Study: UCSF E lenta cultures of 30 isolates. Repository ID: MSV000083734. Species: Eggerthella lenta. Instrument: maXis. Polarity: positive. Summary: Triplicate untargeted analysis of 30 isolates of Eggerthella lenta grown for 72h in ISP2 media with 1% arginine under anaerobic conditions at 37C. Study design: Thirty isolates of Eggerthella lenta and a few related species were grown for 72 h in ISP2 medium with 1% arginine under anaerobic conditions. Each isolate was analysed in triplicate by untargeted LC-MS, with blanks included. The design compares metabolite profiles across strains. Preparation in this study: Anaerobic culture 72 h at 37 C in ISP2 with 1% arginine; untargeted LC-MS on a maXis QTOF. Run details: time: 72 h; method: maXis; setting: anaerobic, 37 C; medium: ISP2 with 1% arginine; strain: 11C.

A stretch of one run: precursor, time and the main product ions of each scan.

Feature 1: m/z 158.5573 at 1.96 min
+++ (>30%) | 98.9752 / 156.0526
++ (5-30%) | 79.0764 / 93.0588 / 95.0887 / 97.1032 / 97.9689 / 106.9956 / 110.9753 / 111.0436 / 116.9756 / 117.9380 / 120.0798 / 123.0806 / 130.0338 / 130.0630 / 132.0652 / 134.9911 / 141.0747 / 141.9645 / 147.0494 / 152.9848

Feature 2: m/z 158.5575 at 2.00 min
+++ (>30%) | 98.9747 / 116.9796 / 140.1098 / 156.0536
++ (5-30%) | 77.0061 / 88.0744 / 99.9779 / 103.0589 / 106.9918 / 107.9893 / 117.0359 / 118.0627 / 124.0842 / 128.9479 / 128.9840 / 134.0609 / 135.0844 / 137.0284 / 137.0933 / 138.0419 / 141.0860 / 148.0481

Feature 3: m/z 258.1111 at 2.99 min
+++ (>30%) | 123.0809 / 137.0968 / 240.1589 / 258.1141
++ (5-30%) | 84.0773 / 118.0558 / 120.9940 / 121.1115 / 133.0964 / 155.0582 / 159.1178 / 169.1303 / 170.0998 / 171.0119 / 199.1056 / 200.0752 / 213.0845 / 224.1230 / 225.0946 / 241.1287 / 250.9197 / 253.7121

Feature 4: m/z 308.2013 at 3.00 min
+++ (>30%) | 205.0765 / 206.0841 / 263.0815 / 291.0779 / 308.2001
++ (5-30%) | 177.0545 / 177.1050 / 178.0616 / 180.0817 / 192.0675 / 203.0608 / 204.0646 / 207.0880 / 208.0774 / 216.0694 / 217.0732 / 221.0730 / 234.0796 / 235.0884 / 264.0851 / 281.0897 / 290.2112

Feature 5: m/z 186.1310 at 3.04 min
+++ (>30%) | 127.0710 / 145.1030 / 162.0055 / 163.1154
++ (5-30%) | 80.0894 / 84.9607 / 89.0412 / 113.0577 / 115.9995 / 117.0725 / 118.0539 / 121.0556 / 122.1057 / 127.0940 / 128.9383 / 139.1083 / 140.0709 / 140.1513 / 141.9936 / 145.9287 / 147.1118 / 164.1209

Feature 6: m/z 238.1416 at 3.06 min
+++ (>30%) | 80.0481 / 91.0527 / 110.0779 / 110.9891 / 112.0532 / 127.0368 / 128.9375 / 143.0463 / 149.1050 / 152.0241 / 154.0885 / 156.0821 / 161.0559 / 169.0717 / 177.0627 / 177.0953 / 179.0665 / 183.0995 / 191.1092 / 208.1306 / 214.1329 / 219.1391

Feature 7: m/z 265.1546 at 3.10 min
+++ (>30%) | 81.0689 / 107.0592 / 109.0732 / 116.9649 / 120.9760 / 133.0794 / 136.0608 / 145.0487 / 147.0928 / 150.0789 / 177.1405 / 182.9752 / 192.1249 / 200.0340 / 204.0254 / 206.0842 / 211.0721 / 219.1461 / 221.1654 / 225.0547 / 246.1497 / 258.1460

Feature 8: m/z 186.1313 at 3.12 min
+++ (>30%) | 127.0938 / 145.1073 / 163.1166
++ (5-30%) | 75.0263 / 79.0200 / 84.9597 / 95.0869 / 97.9951 / 101.0583 / 103.0532 / 109.1031 / 130.0693 / 133.0383 / 134.9613 / 136.9571 / 143.9497 / 150.0432 / 163.0462 / 167.1099 / 174.0646 / 181.1058 / 182.1360

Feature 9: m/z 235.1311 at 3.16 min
+++ (>30%) | 95.0484 / 95.9137 / 97.9918 / 99.0805 / 99.9846 / 105.0357 / 123.0800 / 138.0979 / 141.0503 / 142.0634 / 157.1043 / 163.0695 / 174.1005 / 175.1120 / 188.0779 / 191.1546 / 192.1590 / 195.1170 / 203.1157 / 208.0822 / 216.0085 / 219.0812

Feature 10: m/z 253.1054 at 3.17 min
+++ (>30%) | 123.0431 / 253.1076
++ (5-30%) | 83.0866 / 86.0945 / 92.0596 / 137.0591 / 148.0741 / 151.0419 / 162.0006 / 164.0047 / 164.0806 / 177.0917 / 179.0695 / 188.0741 / 206.1583 / 207.1450 / 229.0331 / 231.0434 / 235.1711 / 237.0847 / 251.0811 / 251.1317

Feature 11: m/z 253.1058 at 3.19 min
+++ (>30%) | 86.0952 / 112.0888 / 119.0855 / 120.0818 / 121.0618 / 122.0598 / 123.0407 / 125.0211 / 129.0538 / 134.0860 / 137.0562 / 163.0742 / 164.9386 / 193.0762 / 195.0944 / 206.0945 / 206.9957 / 220.9348 / 223.8030 / 226.7934 / 251.1609 / 253.1038

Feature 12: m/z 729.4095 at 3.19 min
+++ (>30%) | 86.0970
++ (5-30%) | 110.0977 / 128.1061 / 155.0668 / 173.1308 / 185.1315 / 191.0937 / 197.1235 / 201.1228 / 203.1379 / 209.1584 / 256.1423 / 431.2024 / 473.6640 / 514.2029 / 517.2856 / 574.4154 / 592.8333 / 593.3221 / 593.8177 / 628.8470 / 729.4060

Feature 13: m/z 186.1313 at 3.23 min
+++ (>30%) | 145.1034 / 163.1152
++ (5-30%) | 81.0722 / 99.0641 / 101.0583 / 103.0566 / 107.0553 / 113.9665 / 127.0945 / 128.9756 / 143.0730 / 145.0551 / 146.1131 / 161.0881 / 161.9654 / 164.1155 / 165.0173 / 165.1180 / 168.1494 / 171.9610 / 173.0800 / 181.1272

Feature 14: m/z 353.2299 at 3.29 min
+++ (>30%) | 353.2293
++ (5-30%) | 79.0013 / 100.9695 / 107.0533 / 129.0632 / 141.0893 / 143.0867 / 157.0281 / 191.0942 / 197.0974 / 211.0743 / 222.1132 / 224.1275 / 233.1452 / 234.0889 / 257.0045 / 268.1374 / 279.1402 / 287.7093 / 327.1337 / 351.1792 / 351.2065

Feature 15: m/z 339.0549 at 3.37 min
+++ (>30%) | 339.0551
++ (5-30%) | 77.0032 / 80.0469 / 81.0716 / 97.0635 / 113.9936 / 128.0477 / 137.0575 / 170.0948 / 209.0753 / 214.1953 / 216.1018 / 237.9768 / 273.1803 / 281.1433 / 293.1278 / 313.0061 / 317.0493 / 329.1768 / 337.1031 / 337.1675 / 337.2235

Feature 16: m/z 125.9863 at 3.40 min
+++ (>30%) | 84.9602 / 107.0592
++ (5-30%) | 93.9949 / 98.1026 / 102.9481 / 124.0644

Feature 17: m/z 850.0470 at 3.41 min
+++ (>30%) | 808.0059
++ (5-30%) | 139.0065 / 167.9388 / 182.9647 / 228.9088 / 248.9192 / 471.9649 / 675.9778 / 808.9993 / 850.0428
+ (<5%) | 138.0945 / 175.9875 / 193.9543 / 227.9275 / 234.9599 / 245.9354 / 319.9338 / 411.9352 / 512.0499 / 772.4298 / 809.9993 / 848.3738

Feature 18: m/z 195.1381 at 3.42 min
+++ (>30%) | 79.0530 / 81.0759 / 84.0805 / 94.0720 / 97.0658 / 100.0755 / 120.0784 / 121.0527 / 123.0809 / 123.1184 / 136.0561 / 137.1008 / 138.0518 / 150.1332 / 156.0551 / 159.1100 / 170.9576 / 172.0335 / 172.9846 / 174.0490 / 177.1257 / 182.0196

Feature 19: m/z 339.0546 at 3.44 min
+++ (>30%) | 339.0550
++ (5-30%) | 84.0815 / 128.0710 / 169.0746 / 169.0957 / 177.0856 / 191.1179 / 337.1180
+ (<5%) | 84.9606 / 109.0247 / 109.0570 / 115.0522 / 133.1083 / 143.9438 / 154.0622 / 181.0721 / 182.0583 / 189.9731 / 193.0896 / 286.0160 / 308.0887 / 321.6933

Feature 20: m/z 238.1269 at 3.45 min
+++ (>30%) | 238.1267
++ (5-30%) | 220.1150
+ (<5%) | 123.0794 / 142.0723 / 145.0929 / 151.9788 / 152.0494 / 156.0809 / 163.0523 / 164.0490 / 176.0509 / 176.1054 / 178.0688 / 180.0812 / 194.1147 / 203.0893 / 206.0977 / 213.1424 / 213.9290 / 214.1030 / 223.1109 / 226.1090

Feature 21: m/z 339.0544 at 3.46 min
+++ (>30%) | 339.0579
++ (5-30%) | 84.0835 / 84.9605 / 86.0975 / 121.1016 / 137.0597 / 160.9898 / 178.1047 / 209.0671 / 216.1409 / 263.1650 / 286.0738 / 293.1368 / 294.1577 / 297.3249 / 301.0532 / 302.0638 / 317.6827 / 326.1662 / 337.0829 / 337.1215 / 337.1667

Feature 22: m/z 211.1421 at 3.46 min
+++ (>30%) | 211.1459
++ (5-30%) | 84.9606 / 86.0955 / 103.9786 / 125.9858 / 135.0114 / 143.0633 / 151.0403 / 151.0686 / 154.0737 / 166.0127 / 167.0583 / 176.0957 / 177.0528 / 180.0530 / 184.1566 / 185.0665 / 186.9740 / 188.1216 / 193.0164 / 205.1050
+ (<5%) | 118.9065

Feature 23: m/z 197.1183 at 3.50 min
+++ (>30%) | 197.1193
++ (5-30%) | 113.0896 / 114.0908 / 133.0757 / 140.0829 / 154.0848 / 158.0289 / 158.1520 / 169.0760
+ (<5%) | 80.0518 / 161.0951

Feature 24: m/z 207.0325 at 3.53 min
+++ (>30%) | 191.0012 / 207.0331
++ (5-30%) | 118.9981 / 133.0132 / 162.9693 / 164.9849 / 178.9645 / 192.0016
+ (<5%) | 151.0237 / 160.9540 / 189.0212 / 192.9995 / 196.9747

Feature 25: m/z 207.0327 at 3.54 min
+++ (>30%) | 191.0014 / 207.0329
++ (5-30%) | 118.9973 / 133.0139 / 162.9689 / 164.9854 / 192.0013
+ (<5%) | 151.0241 / 160.9533 / 178.9659 / 180.9782 / 189.0224 / 192.9987 / 196.9735

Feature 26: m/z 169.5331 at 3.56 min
+++ (>30%) | 149.0196 / 158.0246 / 167.0306
++ (5-30%) | 75.0227 / 83.0845 / 98.0588 / 109.0670 / 123.0877 / 125.0917 / 127.0716 / 130.9836 / 132.9618 / 140.0134 / 142.0013 / 147.0153 / 152.0830 / 157.9979 / 159.0238 / 166.9698 / 167.0714
+ (<5%) | 88.9519 / 149.0439

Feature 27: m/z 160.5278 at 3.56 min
+++ (>30%) | 158.0239
++ (5-30%) | 75.0259 / 114.9506 / 133.0117 / 140.0154 / 148.9910 / 149.0200 / 149.0436 / 151.0233 / 159.0214

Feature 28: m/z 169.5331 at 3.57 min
+++ (>30%) | 158.0263 / 167.0307
++ (5-30%) | 93.0999 / 109.0648 / 114.9518 / 127.9651 / 130.9870 / 140.0144 / 148.9943 / 149.0179 / 150.0159 / 150.0376 / 151.0243 / 157.0094 / 159.0204 / 168.0250
+ (<5%) | 95.0486 / 114.9856 / 151.1476 / 157.1820 / 160.0156 / 166.9271

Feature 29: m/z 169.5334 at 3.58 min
+++ (>30%) | 158.0254 / 167.0312
++ (5-30%) | 75.0245 / 109.0641 / 132.9629 / 133.0590 / 138.0613 / 140.0136 / 147.9997 / 149.0219 / 149.0512 / 150.9669 / 157.0070 / 159.0255 / 166.0115
+ (<5%) | 83.9304 / 104.0319 / 141.0127 / 166.0545 / 167.0807 / 167.9992 / 168.0220

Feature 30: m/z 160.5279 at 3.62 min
+++ (>30%) | 158.0255
++ (5-30%) | 75.0294 / 114.9520 / 125.0565 / 130.9841 / 133.0128 / 140.0116 / 149.0202 / 149.0423 / 150.0204 / 151.0309
+ (<5%) | 75.0496 / 131.9986 / 132.9654 / 158.1661

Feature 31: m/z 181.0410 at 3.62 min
+++ (>30%) | 158.0249 / 167.0306
++ (5-30%) | 75.0253 / 114.9494 / 130.9844 / 140.0144 / 149.0194 / 159.0219
+ (<5%) | 132.9633 / 150.0161 / 150.0436 / 151.0240

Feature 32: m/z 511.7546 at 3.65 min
+++ (>30%) | 500.2450 / 500.7476
++ (5-30%) | 85.0270 / 124.9899 / 133.1007 / 167.0042 / 170.9964 / 201.0074 / 219.0185 / 261.0284 / 279.0386 / 280.0623 / 335.0289 / 425.0993 / 481.0909 / 491.2404 / 491.7429 / 492.2369 / 501.2448 / 501.7507
+ (<5%) | 93.0689 / 275.0097

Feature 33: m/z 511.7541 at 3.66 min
+++ (>30%) | 500.2454 / 500.7449
++ (5-30%) | 124.9914 / 201.0085 / 219.0210 / 261.0306 / 279.0409 / 280.0654 / 481.0852 / 491.2400 / 491.7410 / 492.2455 / 501.2434
+ (<5%) | 85.0276 / 98.9760 / 142.9993 / 511.7611

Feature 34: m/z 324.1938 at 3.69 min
+++ (>30%) | 297.0304 / 315.0422 / 324.1913
++ (5-30%) | 114.9502 / 118.0602 / 130.9835 / 132.9636 / 148.9974 / 165.1009 / 166.0898 / 167.1237 / 175.1117 / 189.9746 / 192.0766 / 193.0980 / 237.1179 / 262.9883 / 264.9821 / 276.1431 / 279.0209 / 298.0368 / 303.0551

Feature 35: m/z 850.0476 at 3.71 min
+++ (>30%) | 808.0032
++ (5-30%) | 129.0677 / 175.9889 / 227.9252 / 228.9081 / 245.9369 / 256.9643 / 456.8531 / 563.9664 / 675.9780 / 676.9920 / 809.0057 / 850.0599
+ (<5%) | 154.9965 / 209.0824 / 237.9255 / 317.8883 / 324.9331 / 339.1632 / 431.0093 / 802.5906 / 847.4337

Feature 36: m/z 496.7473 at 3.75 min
+++ (>30%) | 476.2354 / 485.2397 / 485.7420
++ (5-30%) | 81.0686 / 95.0840 / 98.9743 / 107.0874 / 110.9751 / 129.0533 / 170.9953 / 172.9750 / 182.9933 / 231.0185 / 249.0293 / 305.0257 / 397.2229 / 412.2144 / 413.2145 / 451.0752 / 476.7346 / 477.2378 / 486.2431

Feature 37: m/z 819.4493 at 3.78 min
+++ (>30%) | 361.0775 / 819.4442
++ (5-30%) | 157.0194 / 163.0515 / 187.0723 / 231.9626 / 271.0927 / 281.0671 / 286.0580 / 299.0690 / 304.0460 / 346.9401 / 353.9901 / 362.0727 / 400.4913 / 515.0038 / 561.4786 / 615.9021 / 646.2761 / 658.5740 / 682.2559 / 786.2781

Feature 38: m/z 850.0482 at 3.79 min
+++ (>30%) | 807.9966
++ (5-30%) | 227.9242 / 228.9100 / 246.1008 / 248.9177 / 265.0594 / 299.9238 / 355.1049 / 675.9870 / 693.9918 / 808.9974 / 850.0408
+ (<5%) | 158.9942 / 167.9301 / 236.9626 / 278.0296 / 352.2360 / 378.1804 / 419.1998 / 523.9545 / 543.0421 / 563.9708

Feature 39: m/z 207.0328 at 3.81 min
+++ (>30%) | 191.0004 / 207.0327
++ (5-30%) | 84.9590 / 118.9982 / 119.9989 / 125.9862 / 137.0774 / 148.9912 / 151.0264 / 153.0262 / 159.0130 / 160.9516 / 164.9843 / 178.9629 / 179.0074 / 185.0986 / 188.9839 / 189.0241 / 189.9770 / 191.9596 / 192.0006 / 193.1184

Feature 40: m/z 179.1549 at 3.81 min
+++ (>30%) | 122.0825 / 123.0907 / 149.0194 / 158.0258 / 167.0301 / 179.1569
++ (5-30%) | 75.0254 / 92.0342 / 93.0687 / 114.9984 / 119.0519 / 123.0412 / 124.0319 / 124.9895 / 130.9845 / 133.0116 / 140.0216 / 147.9815 / 148.9899 / 162.0963 / 165.0225 / 171.9484

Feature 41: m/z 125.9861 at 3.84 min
+++ (>30%) | 84.9595
++ (5-30%) | 97.0800 / 102.9720 / 107.0589 / 116.0388 / 116.9701

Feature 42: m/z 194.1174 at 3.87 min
+++ (>30%) | 135.0429 / 194.1197
++ (5-30%) | 98.0588 / 107.0489 / 123.0122 / 125.9795 / 126.9995 / 147.1143 / 149.0572 / 150.1195 / 151.0728 / 152.9391 / 160.0787 / 175.0057 / 182.1085 / 185.1145 / 189.0461

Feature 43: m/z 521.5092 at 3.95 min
+++ (>30%) | 442.4878 / 498.4943 / 507.5009
++ (5-30%) | 84.9621 / 95.0113 / 150.0530 / 154.9683 / 221.0784 / 263.0572 / 295.1496 / 315.0405 / 333.1360 / 351.1874 / 390.6789 / 397.4791 / 404.4852 / 424.4691 / 451.9928 / 467.1869 / 475.2282 / 480.4871 / 498.9963

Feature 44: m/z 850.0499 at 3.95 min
+++ (>30%) | 675.9808 / 808.0042
++ (5-30%) | 120.0800 / 138.0672 / 139.0096 / 153.0223 / 193.0866 / 208.9632 / 212.9133 / 227.9290 / 228.9101 / 244.8669 / 245.9418 / 300.9313 / 317.9328 / 348.9780 / 410.0240 / 485.7155 / 563.9637 / 809.0068 / 809.0517 / 850.0585

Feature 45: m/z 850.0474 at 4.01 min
+++ (>30%) | 808.0024
++ (5-30%) | 127.0756 / 139.0069 / 183.0965 / 195.0996 / 227.9256 / 229.9228 / 245.9330 / 246.8903 / 279.0991 / 316.3603 / 543.9532 / 563.9599 / 569.9330 / 627.9738 / 675.9794 / 689.5100 / 693.9996 / 730.3687 / 809.0031 / 847.4190 / 850.0536

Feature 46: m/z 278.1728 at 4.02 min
+++ (>30%) | 278.1758
++ (5-30%) | 84.0785 / 96.9973 / 111.0095 / 112.9959 / 113.1000 / 123.0401 / 130.0518 / 141.0259 / 157.0196 / 169.0115 / 171.0436 / 176.1147 / 189.1036 / 198.0911 / 200.0330 / 219.0997 / 221.0743 / 223.1211 / 269.0544 / 276.2717
+ (<5%) | 178.1192

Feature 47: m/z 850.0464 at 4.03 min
+++ (>30%) | 808.0009
++ (5-30%) | 226.9188 / 245.1077 / 248.9171 / 317.9396 / 583.9689 / 675.9780 / 808.9970
+ (<5%) | 175.9882 / 246.9237 / 262.9169 / 298.9224 / 321.9412 / 338.9348 / 378.0374 / 563.9512 / 850.0379

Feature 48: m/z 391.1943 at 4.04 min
+++ (>30%) | 391.1943
++ (5-30%) | 211.0786 / 359.1677 / 374.1929
+ (<5%) | 121.0623 / 139.0186 / 153.0361 / 155.0145 / 165.0920 / 179.0518 / 194.0795 / 195.0470 / 195.0804 / 197.0607 / 209.0125 / 209.0618 / 303.1002 / 318.1265 / 335.1285 / 360.1712 / 375.1973 / 376.1925

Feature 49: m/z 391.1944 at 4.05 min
+++ (>30%) | 391.1953
++ (5-30%) | 211.0803 / 359.1676 / 374.1918
+ (<5%) | 139.0211 / 152.9983 / 153.0374 / 155.0147 / 163.0756 / 165.0896 / 179.0524 / 181.0733 / 195.0506 / 195.0815 / 209.0620 / 303.1056 / 318.1296 / 335.1350 / 336.1293 / 360.1734 / 361.1653 / 375.1972

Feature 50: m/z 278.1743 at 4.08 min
+++ (>30%) | 278.1728
++ (5-30%) | 95.0824 / 97.0648 / 98.1024 / 123.0800 / 133.1014 / 165.0011 / 168.0678 / 182.0123 / 193.0844 / 208.0213 / 221.1155 / 221.9942 / 225.0627 / 227.0954 / 233.0766 / 238.8129 / 249.0229 / 256.0671 / 257.0420 / 264.9752 / 265.0186

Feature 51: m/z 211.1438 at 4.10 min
+++ (>30%) | 211.1423
++ (5-30%) | 84.9580 / 102.9758 / 125.9857 / 130.0957 / 145.1006 / 150.0925 / 153.0546 / 160.9895 / 162.9810 / 165.1119 / 167.0576 / 167.0985 / 169.9960 / 171.1391 / 175.0741 / 179.0003 / 188.0063 / 193.0875 / 194.1042 / 197.0139 / 206.0227

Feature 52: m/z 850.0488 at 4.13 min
+++ (>30%) | 807.9979
++ (5-30%) | 201.1177 / 227.9276 / 228.9120 / 243.9517 / 245.9375 / 655.9842 / 675.9695 / 809.0012 / 809.9999 / 846.4189 / 850.0430
+ (<5%) | 155.9809 / 165.0534 / 234.9632 / 319.9366 / 321.2068 / 588.0857 / 676.0384 / 693.9836 / 808.9516

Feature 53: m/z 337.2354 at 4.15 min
+++ (>30%) | 337.2324
++ (5-30%) | 83.0857 / 99.0494 / 99.9913 / 121.0648 / 123.0424 / 123.0803 / 128.0300 / 138.0032 / 139.0087 / 157.1080 / 169.0874 / 182.1218 / 204.9987 / 209.0953 / 213.0406 / 224.0388 / 259.1237 / 261.1342 / 273.2231 / 280.1156 / 335.1826

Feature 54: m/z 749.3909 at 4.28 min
+++ (>30%) | 375.1989
++ (5-30%) | 195.0843 / 211.0743 / 343.1726 / 358.1930 / 359.1994 / 376.1989
+ (<5%) | 179.0525

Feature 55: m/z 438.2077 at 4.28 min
+++ (>30%) | 397.1817
++ (5-30%) | 398.1823 / 399.1891 / 415.1968

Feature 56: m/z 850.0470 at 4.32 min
+++ (>30%) | 808.0012
++ (5-30%) | 179.0379 / 212.9159 / 227.9262 / 245.9366 / 247.9321 / 248.9173 / 440.2854 / 655.9906 / 675.9833 / 809.0032 / 809.9976 / 847.4426
+ (<5%) | 244.9303 / 293.1659 / 299.1062 / 317.9457 / 343.9197 / 402.9212 / 411.9390 / 552.0061

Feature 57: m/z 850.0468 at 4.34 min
+++ (>30%) | 808.0020
++ (5-30%) | 227.9276 / 228.9091 / 245.9363 / 368.9862 / 655.9691 / 675.9767 / 809.0007 / 850.0552
+ (<5%) | 246.9221 / 258.9638 / 299.9287 / 451.9503 / 704.0297

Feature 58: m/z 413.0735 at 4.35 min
+++ (>30%) | 413.0745
++ (5-30%) | 95.0852 / 223.0949 / 411.2299
+ (<5%) | 86.1094 / 112.0863 / 112.9920 / 115.0764 / 120.0797 / 123.0393 / 130.0529 / 171.1458 / 183.1100 / 193.1324 / 209.1146 / 239.9744 / 251.1300 / 293.1422 / 325.9313 / 356.0704 / 377.2250 / 411.2740

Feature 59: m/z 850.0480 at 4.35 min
+++ (>30%) | 808.0035
++ (5-30%) | 173.9934 / 175.9878 / 191.0987 / 225.9312 / 227.9279 / 245.9434 / 348.8878 / 359.9174 / 359.9514 / 381.0237 / 390.2219 / 422.0797 / 428.4996 / 451.9443 / 484.9975 / 543.9553 / 563.9662 / 675.9675 / 751.0057 / 759.4025 / 809.0079

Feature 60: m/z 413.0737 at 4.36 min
+++ (>30%) | 413.0715
++ (5-30%) | 93.0678 / 98.9795 / 99.0425 / 119.0825 / 120.0308 / 135.0103 / 139.0090 / 139.1091 / 151.0806 / 159.0891 / 170.9466 / 177.0224 / 181.0813 / 186.9621 / 224.9910 / 233.0545 / 236.1252 / 239.0350 / 261.9892 / 286.1047 / 321.0410
